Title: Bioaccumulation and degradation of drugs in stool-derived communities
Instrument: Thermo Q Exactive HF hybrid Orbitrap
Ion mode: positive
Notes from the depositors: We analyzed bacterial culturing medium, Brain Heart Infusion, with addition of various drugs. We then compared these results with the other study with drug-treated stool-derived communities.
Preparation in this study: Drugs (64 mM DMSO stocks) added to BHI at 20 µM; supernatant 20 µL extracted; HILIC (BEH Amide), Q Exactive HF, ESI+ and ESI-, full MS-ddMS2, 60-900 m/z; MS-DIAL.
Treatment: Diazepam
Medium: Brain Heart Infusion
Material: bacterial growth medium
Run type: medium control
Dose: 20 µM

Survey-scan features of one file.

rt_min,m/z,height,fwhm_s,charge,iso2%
2.51,124.087,1.5e6,5,-,-
2.51,350.121,7.5e5,3,-,-
2.51,267.072,6.9e5,2,-,-
2.51,259.103,6.7e5,3,-,-
2.51,201.087,6.4e5,2,-,-
2.51,675.263,5.9e5,2,2,-
2.51,383.078,5.5e5,3,-,-
2.51,335.059,4.8e5,2,-,-
2.51,703.304,4.8e5,4,-,-
2.51,327.091,4.3e5,3,-,-
2.51,245.051,3.0e6,2,1,-
2.51,313.038,1.7e6,2,-,-
2.51,381.026,1.4e6,2,-,-
2.51,547.249,1.2e6,3,1,-
2.51,87.044,1.1e6,2,-,-
2.51,136.076,1.1e6,4,-,-
2.51,165.055,9.1e5,3,-,-
2.51,770.851,7.5e5,3,-,-
2.51,569.231,5.9e5,3,-,-
2.51,709.256,5.3e5,2,-,-
2.51,236.112,5.0e5,2,-,-
2.51,449.013,4.1e5,2,-,-
2.51,123.044,3.5e5,3,-,-
2.52,434.000,4.6e6,2,1,-
2.52,498.902,3.9e6,3,1,-
2.52,362.020,3.5e6,2,1,-
2.52,501.988,3.0e6,2,1,-
2.52,294.032,2.2e6,2,-,-
2.52,185.115,2.0e6,4,1,-
2.52,634.876,1.7e6,3,-,-
2.52,118.110,1.3e6,4,-,-
2.52,637.962,1.2e6,2,-,-
2.52,702.864,1.1e6,3,-,-
2.52,430.007,1.0e6,2,-,-
2.52,437.086,9.6e5,2,-,-
2.52,641.270,9.4e5,3,2,-
2.52,301.111,8.9e5,2,-,-
2.52,132.003,8.7e5,3,-,-
2.52,505.074,7.0e5,2,-,-
2.52,573.061,6.8e5,2,-,-
2.52,705.949,6.2e5,2,-,-
2.52,838.839,5.3e5,3,-,-
2.52,773.937,4.4e5,2,-,-
2.52,203.077,3.9e5,2,-,-
2.52,841.924,3.8e5,2,-,-
2.52,641.048,3.8e5,2,-,-
2.52,312.041,3.5e5,2,-,-
2.52,497.995,3.4e5,2,-,-
2.53,566.889,2.6e6,3,1,-
2.53,118.091,2.0e6,3,-,-
2.53,569.975,1.8e6,2,-,-
2.53,118.083,1.5e6,2,-,-
2.53,118.093,9.1e5,4,-,-
2.53,118.078,6.8e5,2,-,-
2.53,80.131,6.5e5,3,-,-
2.53,369.099,6.3e5,2,-,-
2.53,163.047,3.8e5,2,-,-
2.53,146.118,3.7e6,4,1,-
2.53,126.137,3.6e6,3,-,-
2.53,118.090,2.1e6,3,-,-
2.53,118.082,1.5e6,3,-,-
2.53,118.063,1.4e6,2,-,-
2.53,277.114,1.0e6,3,-,-
2.53,176.066,1.0e6,4,-,-
2.53,170.100,8.7e5,2,-,-
2.53,399.235,8.7e5,3,-,-
2.53,206.040,6.4e5,3,-,-
2.53,523.212,5.5e5,2,-,-
2.53,118.096,5.4e5,3,-,-
2.53,91.980,5.3e5,3,-,-
2.53,555.245,5.2e5,7,1,-
2.53,218.152,4.7e5,5,-,-
2.53,541.168,4.2e5,3,-,-
2.53,577.227,3.4e5,4,-,-
2.54,301.075,2.6e6,3,-,-
2.54,497.204,1.5e6,3,1,-
2.54,216.022,1.4e6,2,-,-
2.54,236.072,1.4e6,4,-,-
2.54,369.062,1.3e6,2,-,-
2.54,345.101,1.1e6,2,-,-
2.54,313.075,8.8e5,2,-,-
2.54,491.250,7.7e5,3,-,-
2.54,105.043,6.4e5,4,-,-
2.54,437.050,5.8e5,2,-,-
2.54,330.140,5.5e5,3,-,-
2.54,589.147,5.2e5,2,-,-
2.54,331.086,5.1e5,3,-,-
2.54,274.028,5.0e5,2,-,-
2.54,519.186,4.7e5,2,-,-
2.54,398.127,4.3e5,3,-,-
2.54,449.050,4.1e5,2,-,-
2.54,351.997,3.6e5,2,-,-
2.54,370.141,3.5e5,4,-,-
2.55,233.087,4.8e6,3,1,-
2.55,148.035,3.7e6,2,-,-
2.55,228.022,2.8e6,2,-,-
2.55,296.009,2.6e6,2,-,-
2.55,377.976,2.5e6,3,-,-
2.55,475.222,2.4e6,4,-,-
2.55,499.178,1.8e6,3,1,-
2.55,180.074,1.4e6,2,-,-
2.55,255.132,1.4e6,4,-,-
2.55,445.964,1.3e6,3,-,-
2.55,521.160,1.0e6,3,-,-
2.55,284.010,8.5e5,2,-,-
2.55,513.951,7.9e5,2,-,-
2.55,209.092,7.6e5,4,-,-
2.55,581.938,7.5e5,2,-,-
2.55,234.153,6.3e5,4,-,-
2.55,363.997,6.1e5,2,-,-
2.55,340.185,5.7e5,4,-,-
2.55,381.062,5.2e5,2,-,-
2.55,338.119,4.9e5,3,-,-
2.55,431.984,4.4e5,2,-,-
2.55,304.124,3.9e5,2,-,-
2.55,649.926,3.7e5,2,-,-
2.55,513.232,3.7e5,3,-,-
2.55,279.134,1.2e6,4,-,-
2.55,376.187,9.5e5,6,-,-
2.55,263.098,6.1e5,4,-,-
2.55,275.061,6.0e5,3,-,-
2.55,382.195,5.7e5,3,-,-
2.55,394.159,5.3e5,4,-,-
2.55,384.113,5.0e5,5,-,-
2.55,338.169,4.8e5,4,-,-
2.55,402.124,4.3e5,2,-,-
2.55,447.034,4.0e5,2,-,-
2.55,648.262,3.3e5,3,-,-
2.56,477.196,4.5e6,3,1,-
2.56,311.059,1.8e6,2,-,-
2.56,530.234,1.7e6,3,1,-
2.56,393.026,8.4e5,2,-,-
2.56,380.143,7.8e5,3,-,-
2.56,274.176,7.4e5,4,-,-
2.56,523.200,6.6e5,2,-,-
2.56,372.176,6.5e5,4,-,-
2.56,536.269,6.2e5,3,-,-
2.56,552.215,6.2e5,2,-,-
2.56,379.047,6.1e5,2,-,-
2.56,215.040,5.8e5,2,-,-
2.56,173.092,5.7e5,4,-,-
2.56,299.059,5.1e5,2,-,-
2.56,373.159,4.2e5,3,-,-
2.56,374.229,3.9e5,3,-,-
2.56,393.211,3.7e5,3,-,-
2.56,252.096,3.6e5,4,-,-
2.57,69.034,3.4e6,3,-,-
2.57,184.094,3.0e6,3,-,-
2.57,247.080,2.8e6,4,-,-
2.57,325.038,2.7e6,2,-,-
2.57,227.103,2.2e6,3,1,-
2.57,221.096,1.9e6,4,-,-
2.57,167.082,1.6e6,3,-,-
2.57,626.279,1.5e6,3,1,-
2.57,360.213,1.4e6,3,-,-
2.57,571.272,1.1e6,2,-,-
2.57,316.187,1.1e6,7,-,-
2.57,514.288,1.1e6,2,1,-
2.57,225.035,1.0e6,3,-,-
2.57,445.193,1.0e6,4,-,-
2.57,272.160,9.9e5,4,-,-
2.57,318.202,8.5e5,3,-,-
2.57,271.040,8.5e5,3,-,-
2.57,186.087,8.2e5,3,-,-
2.57,593.254,7.2e5,3,-,-
2.57,153.066,6.6e5,3,-,-
2.57,476.226,6.4e5,3,-,-
2.57,467.175,6.2e5,4,-,-
2.57,326.169,6.0e5,5,-,-
2.57,476.063,5.1e5,2,-,-
2.57,358.197,5.1e5,5,-,-
2.57,143.118,4.7e5,4,-,-
2.57,383.229,4.3e5,4,-,-
2.57,318.148,4.2e5,3,-,-
2.57,324.059,3.9e5,2,-,-
2.57,597.289,3.6e5,2,-,-
2.57,288.107,4.9e6,2,-,-
2.57,354.077,3.3e6,2,-,-
2.57,101.060,2.5e6,3,-,-
2.57,205.068,2.4e6,2,-,-
2.57,303.056,2.3e6,2,-,-
2.57,100.076,2.1e6,3,-,-
2.57,199.108,2.0e6,3,-,-
2.57,358.161,1.6e6,3,-,-
2.57,84.081,1.6e6,3,-,-
2.57,138.053,1.5e6,1,-,-
2.57,126.022,1.1e6,2,-,-
2.57,501.219,1.1e6,2,1,-
2.57,231.098,1.1e6,2,-,-
2.57,249.085,9.3e5,4,-,-
2.57,518.246,7.7e5,2,-,-
2.57,105.068,6.8e5,3,-,-
2.57,116.422,6.2e5,2,-,-
2.57,68.050,5.8e5,3,-,-
2.57,243.077,5.8e5,4,-,-
2.57,418.145,5.8e5,2,-,-
2.57,115.721,5.4e5,2,-,-
2.57,344.145,5.3e5,2,-,-
2.57,429.198,4.5e5,2,-,-
2.57,80.050,4.5e5,5,-,-
